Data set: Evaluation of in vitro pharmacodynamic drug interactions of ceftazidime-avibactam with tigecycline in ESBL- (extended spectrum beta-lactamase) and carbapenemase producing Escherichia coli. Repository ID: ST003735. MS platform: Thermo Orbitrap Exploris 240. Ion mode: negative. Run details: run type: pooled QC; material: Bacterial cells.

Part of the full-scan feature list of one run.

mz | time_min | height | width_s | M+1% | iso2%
155.0018 | 3.54 | 4.7e5 | 6 | - | -
208.9347 | 3.54 | 1.0e5 | 22 | - | -
325.1657 | 3.55 | 7.5e4 | 17 | 22 | -
172.9580 | 3.56 | 1.4e5 | 29 | - | -
232.9247 | 3.58 | 9.4e4 | 26 | - | -
61.0181 | 3.59 | 2.0e6 | 3 | - | -
163.9083 | 3.62 | 1.5e5 | 3 | - | -
136.8633 | 3.62 | 1.4e5 | 16 | - | -
66.0098 | 3.62 | 1.3e5 | 5 | - | -
155.0018 | 3.64 | 4.7e5 | 7 | - | -
73.0295 | 3.65 | 1.1e6 | 5 | - | -
65.0145 | 3.67 | 3.2e5 | 9 | - | -
61.0181 | 3.70 | 2.1e6 | 4 | - | -
179.0350 | 3.71 | 1.1e5 | 13 | - | -
304.1150 | 3.73 | 2.3e5 | 12 | 14 | -
61.0181 | 3.74 | 2.2e6 | 4 | - | -
106.0411 | 3.74 | 1.0e6 | 3 | - | -
65.0145 | 3.74 | 3.8e5 | 6 | - | -
151.0227 | 3.74 | 1.1e5 | 14 | - | -
241.1194 | 3.75 | 1.6e6 | 13 | 11 | -
152.0295 | 3.75 | 6.9e5 | 9 | - | -
214.0218 | 3.75 | 4.5e5 | 23 | - | -
73.0295 | 3.76 | 1.2e6 | 10 | - | -
169.0619 | 3.76 | 7.0e4 | 13 | - | -
248.9246 | 3.77 | 1.1e5 | 17 | - | -
151.0221 | 3.77 | 1.0e5 | 12 | - | -
151.0311 | 3.77 | 8.6e4 | 8 | - | -
106.0411 | 3.78 | 7.5e5 | 3 | - | -
341.0156 | 3.78 | 2.2e5 | 15 | 15 | 7
250.9514 | 3.80 | 1.9e5 | 21 | - | -
171.0678 | 3.80 | 7.7e4 | 4 | - | -
152.0232 | 3.81 | 2.0e5 | 16 | 8 | -
325.0416 | 3.82 | 5.1e5 | 15 | 11 | -
108.0204 | 3.82 | 2.2e5 | 17 | - | -
107.0364 | 3.82 | 1.1e5 | 4 | - | -
132.0568 | 3.82 | 8.5e4 | 5 | - | -
250.9224 | 3.82 | 7.8e4 | 17 | - | -
145.0521 | 3.82 | 7.4e4 | 8 | - | -
196.0112 | 3.83 | 8.3e4 | 20 | - | -
208.9847 | 3.83 | 6.9e4 | 15 | - | -
61.0181 | 3.84 | 2.2e6 | 6 | - | -
85.0295 | 3.84 | 1.5e5 | 37 | - | -
170.0919 | 3.86 | 7.8e5 | 9 | - | -
158.9392 | 3.86 | 9.9e4 | 159 | - | -
151.0230 | 3.86 | 7.0e4 | 6 | - | -
348.1601 | 3.87 | 1.1e5 | 14 | 19 | -
61.0182 | 3.89 | 2.0e6 | 3 | - | -
83.0251 | 3.89 | 4.8e5 | 16 | - | -
186.1136 | 3.89 | 1.1e5 | 19 | 13 | -
106.0411 | 3.90 | 1.5e6 | 3 | 5 | -
236.0037 | 3.90 | 2.3e5 | 22 | - | -
109.0408 | 3.90 | 1.4e5 | 4 | - | -
107.0364 | 3.90 | 1.1e5 | 3 | - | -
124.0517 | 3.90 | 8.0e4 | 3 | - | -
179.0382 | 3.92 | 1.3e5 | 52 | - | -
61.0181 | 3.95 | 2.1e6 | 4 | - | -
73.0295 | 3.95 | 1.1e6 | 2 | - | -
170.0919 | 3.95 | 1.1e6 | 5 | - | -
155.0018 | 3.95 | 5.0e5 | 6 | - | -
136.8633 | 3.95 | 1.2e5 | 8 | - | -
83.0251 | 3.96 | 4.3e5 | 13 | - | -
145.0521 | 3.96 | 7.1e4 | 2 | - | -
236.9528 | 4.00 | 8.1e4 | 40 | - | -
117.0558 | 4.01 | 1.1e5 | 18 | - | -
61.0181 | 4.02 | 2.1e6 | 3 | - | -
155.0018 | 4.02 | 4.8e5 | 6 | - | -
326.2086 | 4.03 | 9.3e4 | 18 | - | -
329.1527 | 4.04 | 8.7e4 | 72 | - | -
61.0181 | 4.05 | 2.0e6 | 6 | - | -
316.1878 | 4.05 | 1.5e5 | 16 | - | -
106.0411 | 4.06 | 1.1e6 | 4 | 5 | -
65.0145 | 4.06 | 4.2e5 | 17 | - | -
145.0521 | 4.06 | 8.7e4 | 6 | - | -
107.0364 | 4.06 | 7.4e4 | 4 | - | -
146.9660 | 4.07 | 6.2e5 | 16 | - | -
119.0170 | 4.07 | 1.9e5 | 39 | - | -
147.0663 | 4.08 | 9.4e4 | 56 | - | -
227.1038 | 4.09 | 1.3e5 | 36 | 15 | -
259.1299 | 4.10 | 7.3e4 | 14 | - | -
73.0295 | 4.12 | 1.0e6 | 4 | - | -
87.0088 | 4.12 | 8.6e5 | 16 | - | -
194.9059 | 4.12 | 2.4e5 | 35 | - | -
61.0181 | 4.13 | 2.0e6 | 2 | - | -
155.0018 | 4.13 | 4.6e5 | 2 | - | -
304.9790 | 4.15 | 8.8e4 | 29 | - | -
155.0018 | 4.18 | 4.4e5 | 3 | 3 | -
61.0181 | 4.19 | 2.1e6 | 4 | - | -
155.0018 | 4.21 | 4.4e5 | 4 | - | -
136.8633 | 4.21 | 1.3e5 | 14 | - | -
156.9909 | 4.22 | 3.6e5 | 63 | - | -
283.0684 | 4.22 | 2.7e5 | 12 | - | -
85.0295 | 4.22 | 1.4e5 | 5 | - | -
61.0181 | 4.26 | 2.0e6 | 5 | - | -
137.1046 | 4.26 | 8.7e5 | 14 | - | -
146.9660 | 4.28 | 5.6e5 | 6 | - | -
61.0181 | 4.29 | 2.1e6 | 3 | - | -
179.0381 | 4.29 | 1.1e5 | 3 | - | -
61.0181 | 4.31 | 2.1e6 | 3 | 3 | -
169.0886 | 4.31 | 1.2e5 | 14 | - | -
133.9918 | 4.31 | 1.0e5 | 82 | - | -
155.0018 | 4.33 | 4.4e5 | 13 | - | -
65.0145 | 4.35 | 6.0e5 | 7 | - | -
109.0408 | 4.35 | 2.4e5 | 3 | - | -
91.0302 | 4.35 | 2.0e5 | 3 | - | -
145.0520 | 4.35 | 1.7e5 | 3 | - | -
132.0568 | 4.35 | 1.2e5 | 3 | - | -
107.0364 | 4.35 | 1.2e5 | 3 | - | -
130.0411 | 4.35 | 1.2e5 | 3 | - | -
107.0445 | 4.35 | 1.2e5 | 4 | - | -
124.0517 | 4.35 | 1.0e5 | 3 | - | -
92.0254 | 4.35 | 9.8e4 | 3 | - | -
157.0521 | 4.35 | 9.5e4 | 3 | - | -
120.0568 | 4.35 | 8.6e4 | 3 | - | -
163.0627 | 4.35 | 8.3e4 | 4 | - | -
118.0411 | 4.35 | 7.7e4 | 3 | - | -
156.9909 | 4.36 | 3.4e5 | 6 | - | -
179.0382 | 4.36 | 1.1e5 | 9 | 9 | -
349.0769 | 4.36 | 1.0e5 | 13 | - | -
146.9660 | 4.37 | 5.3e5 | 3 | - | -
136.8633 | 4.37 | 1.3e5 | 9 | - | -
303.0501 | 4.38 | 8.7e4 | 12 | 15 | 35
330.0693 | 4.39 | 1.7e5 | 12 | 14 | -
164.0718 | 4.42 | 3.6e5 | 28 | - | -
65.0145 | 4.42 | 2.8e5 | 9 | - | -
136.8632 | 4.44 | 1.4e5 | 2 | - | -
61.0181 | 4.47 | 2.2e6 | 11 | - | -
136.8633 | 4.48 | 1.4e5 | 5 | - | -
182.9216 | 4.48 | 7.3e4 | 43 | - | -
130.0874 | 4.49 | 4.0e5 | 7 | - | -
179.0382 | 4.49 | 9.6e4 | 3 | - | -
137.1046 | 4.50 | 1.5e6 | 14 | - | -
146.9660 | 4.50 | 6.8e5 | 7 | - | -
61.0181 | 4.53 | 2.2e6 | 6 | - | -
259.0758 | 4.54 | 1.5e5 | 13 | 12 | -
241.1194 | 4.54 | 1.5e5 | 12 | - | -
130.0874 | 4.55 | 4.7e5 | 4 | - | -
261.1244 | 4.55 | 3.8e5 | 16 | 15 | -
65.0145 | 4.55 | 2.8e5 | 19 | - | -
179.0382 | 4.55 | 9.3e4 | 3 | - | -
61.0182 | 4.58 | 2.1e6 | 4 | - | -
168.8363 | 4.58 | 2.8e5 | 11 | - | -
136.8632 | 4.60 | 1.5e5 | 5 | - | -
179.0382 | 4.60 | 1.0e5 | 3 | - | -
156.9910 | 4.61 | 3.8e5 | 38 | - | -
180.9236 | 4.61 | 1.6e5 | 51 | - | -
61.9878 | 4.62 | 9.1e4 | 9 | - | -
137.1046 | 4.63 | 2.1e6 | 9 | 1 | -
61.0181 | 4.63 | 2.1e6 | 4 | - | -
130.0874 | 4.63 | 6.0e5 | 10 | - | -
83.0251 | 4.63 | 3.5e5 | 10 | - | -
61.0181 | 4.64 | 2.1e6 | 3 | - | -
170.8333 | 4.67 | 4.8e5 | 19 | - | -
172.8320 | 4.67 | 7.5e4 | 16 | - | -
137.1046 | 4.68 | 2.2e6 | 4 | - | -
168.8363 | 4.68 | 3.3e5 | 10 | - | -
172.8302 | 4.68 | 2.4e5 | 21 | 12 | -
219.1076 | 4.70 | 1.7e5 | 22 | - | -
61.0181 | 4.71 | 2.1e6 | 6 | - | -
73.0295 | 4.71 | 7.1e5 | 7 | - | -
136.8633 | 4.73 | 1.7e5 | 7 | - | -
174.8293 | 4.74 | 1.0e5 | 19 | - | -
137.1045 | 4.75 | 2.2e6 | 6 | 0 | -
115.0401 | 4.75 | 2.2e5 | 16 | - | -
150.0422 | 4.77 | 3.3e5 | 3 | - | -
61.0205 | 4.77 | 7.4e4 | 6 | - | -
136.8633 | 4.78 | 2.0e5 | 7 | - | -
141.0170 | 4.80 | 1.5e6 | 137 | - | -
73.0295 | 4.80 | 8.9e5 | 7 | - | -
150.0422 | 4.87 | 1.5e6 | 6 | 6 | -
343.1235 | 4.87 | 1.1e5 | 9 | - | -
359.0974 | 4.87 | 8.7e4 | 9 | - | -
103.0401 | 4.88 | 1.0e5 | 22 | - | -
61.0181 | 4.89 | 2.2e6 | 8 | - | -
123.9022 | 4.89 | 2.2e5 | 69 | - | -
106.0411 | 4.89 | 1.8e5 | 2 | - | -
170.0962 | 4.90 | 2.9e5 | 14 | - | -
222.0442 | 4.90 | 9.9e4 | 9 | - | -
170.0868 | 4.91 | 3.7e5 | 9 | - | -
344.0574 | 4.91 | 1.4e5 | 11 | - | -
268.1779 | 4.91 | 8.2e4 | 12 | 20 | -
308.1267 | 4.91 | 7.4e4 | 12 | - | -
241.1194 | 4.91 | 7.3e4 | 9 | - | -
101.0609 | 4.92 | 9.3e4 | 36 | - | -
130.0874 | 4.94 | 8.6e5 | 4 | - | -
132.8679 | 4.94 | 8.2e5 | 59 | - | -
134.8662 | 4.94 | 2.6e5 | 29 | - | -
179.0382 | 4.94 | 1.2e5 | 24 | - | -
61.0181 | 4.95 | 2.2e6 | 3 | - | -
169.0886 | 4.95 | 1.8e6 | 12 | - | -
171.0952 | 4.95 | 1.6e6 | 12 | 2 | -
255.0694 | 4.95 | 4.0e5 | 17 | 5 | -
268.0688 | 4.95 | 3.0e5 | 17 | 8 | 9
376.1533 | 4.95 | 2.2e5 | 11 | - | -
282.2519 | 4.95 | 1.5e5 | 134 | - | -
357.1530 | 4.95 | 1.1e5 | 11 | - | -
271.0433 | 4.95 | 8.1e4 | 20 | - | -
130.0875 | 4.96 | 7.1e5 | 4 | - | -
65.0145 | 4.96 | 2.2e5 | 31 | - | -
346.0542 | 4.96 | 8.5e4 | 12 | - | -
153.0654 | 4.97 | 1.5e6 | 12 | - | -
